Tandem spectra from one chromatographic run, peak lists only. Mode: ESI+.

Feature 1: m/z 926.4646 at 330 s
83.0496   6.41
111.0443   15.73
127.0754   4.47
129.0547   4.31
155.0701   100.00
156.0735   9.23
173.0807   23.51
217.1068   21.19
261.1329   4.31
389.1801   4.57
433.2064   4.91
909.4319   6.60
910.4348   3.98

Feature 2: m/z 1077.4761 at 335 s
83.0497   5.85
107.0705   4.61
111.0443   22.18
129.0547   5.81
149.0709   30.25
155.0702   100.00
156.0735   7.98
173.0808   24.24
175.0504   4.34
175.0868   7.18
193.0971   25.24
213.1021   4.75
217.1069   28.08
219.0763   32.54
231.1126   7.81
241.0969   8.45
259.1075   29.79
260.1108   4.38
261.1332   4.86
303.1335   7.52
365.1702   15.95
433.2064   7.57

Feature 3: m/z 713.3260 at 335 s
83.0497   9.83
89.0612   5.25
101.0602   3.67
103.0756   6.54
111.0444   24.07
127.0754   3.93
129.0547   8.76
149.0710   8.45
155.0702   100.00
156.0759   12.55
173.0809   35.25
174.0867   4.10
199.0971   3.96
217.1069   38.45
218.1138   5.94
219.0763   8.45
261.1331   7.45
358.1671   3.05
389.1797   5.63
433.2066   13.73
434.2112   4.89
466.2183   3.05

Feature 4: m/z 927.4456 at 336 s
83.0497   6.13
111.0443   16.91
127.0755   4.06
129.0547   5.24
155.0702   100.00
156.0736   9.04
173.0808   28.88
199.0964   4.71
217.1069   30.69
218.1102   3.68
261.1332   7.75
389.1804   6.90
433.2066   13.77
434.2102   3.33
649.3062   3.98

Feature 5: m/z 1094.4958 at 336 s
83.0497   5.53
111.0443   21.20
129.0546   4.83
149.0709   29.20
155.0702   100.00
156.0736   7.94
173.0808   27.71
175.0503   5.14
175.0868   6.95
193.0971   23.02
213.1022   5.15
217.1069   29.25
219.0763   34.79
231.1128   8.10
241.0966   6.66
259.1075   31.62
260.1104   5.67
261.1331   5.87
303.1335   7.77
323.1134   4.96
365.1703   17.31
433.2063   8.45

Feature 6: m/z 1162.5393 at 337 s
83.0497   6.43
111.0443   16.74
127.0755   3.92
129.0546   4.55
155.0702   100.00
156.0735   7.90
173.0808   27.76
199.0965   3.77
217.1069   32.67
218.1102   3.17
219.0763   38.48
220.0795   4.13
261.1330   6.93
263.1024   3.60
281.1128   4.16
325.1392   3.36
389.1803   5.04
433.2066   13.61
435.1745   4.06
649.3062   5.73

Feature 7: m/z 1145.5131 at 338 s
83.0497   7.45
111.0443   17.69
127.0754   4.75
129.0546   4.93
155.0701   100.00
156.0735   7.87
173.0808   26.20
199.0964   3.81
217.1069   29.47
219.0762   34.94
220.0795   3.55
261.1330   5.50
263.1024   4.04
281.1129   3.63
325.1390   3.08
389.1802   4.55
433.2066   10.23
435.1743   3.10
649.3055   3.95

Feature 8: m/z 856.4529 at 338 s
83.0497   4.70
85.0653   4.29
111.0443   14.81
127.0755   3.40
129.0547   4.45
129.0911   63.23
130.0945   5.21
155.0702   100.00
156.0736   8.23
173.0808   24.49
191.1277   3.85
199.0964   3.18
217.1069   40.14
218.1103   4.93
261.1329   8.63
345.1906   10.73
389.1802   5.92
433.2065   31.40
434.2099   7.64
561.2899   3.65
649.3060   10.79
650.3108   3.55

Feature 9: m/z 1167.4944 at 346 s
111.0457   1.77
155.0723   7.88
156.0738   2.31
157.0776   1.27
173.0832   1.99
217.1073   2.22
218.1130   0.56
219.0799   1.87
220.0829   1.39
473.2063   0.54
759.3530   0.53
1079.4451   0.57
1123.5293   1.28
1124.5050   1.19
1167.4937   100.00

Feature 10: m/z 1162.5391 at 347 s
83.0497   5.55
111.0443   18.46
127.0754   4.30
129.0546   3.47
155.0701   100.00
156.0735   7.59
173.0808   26.46
199.0963   3.41
217.1069   32.54
218.1103   3.24
219.0762   39.01
220.0795   4.35
261.1330   6.96
263.1025   3.35
281.1129   5.25
325.1389   4.92
389.1802   4.94
433.2065   13.05
435.1747   4.32
649.3061   5.71

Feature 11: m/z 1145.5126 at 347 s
83.0497   6.76
111.0443   18.82
127.0754   4.66
129.0546   4.20
155.0701   100.00
156.0735   7.89
173.0808   26.29
199.0963   3.53
217.1069   31.01
219.0762   38.65
220.0794   4.44
261.1329   6.49
263.1023   3.93
281.1127   4.81
325.1389   4.82
389.1801   4.73
433.2065   11.91
435.1746   4.14
649.3060   4.80

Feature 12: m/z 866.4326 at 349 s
83.0497   7.38
101.0600   3.69
111.0443   20.61
127.0754   4.21
129.0546   7.84
155.0701   100.00
156.0735   11.12
173.0807   36.33
174.0840   3.51
217.1068   26.32
218.1101   3.49
389.1801   7.59
433.2065   5.71
849.4105   8.80
850.4135   4.81

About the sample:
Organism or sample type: Homo sapiens
MS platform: Q Exactive
Study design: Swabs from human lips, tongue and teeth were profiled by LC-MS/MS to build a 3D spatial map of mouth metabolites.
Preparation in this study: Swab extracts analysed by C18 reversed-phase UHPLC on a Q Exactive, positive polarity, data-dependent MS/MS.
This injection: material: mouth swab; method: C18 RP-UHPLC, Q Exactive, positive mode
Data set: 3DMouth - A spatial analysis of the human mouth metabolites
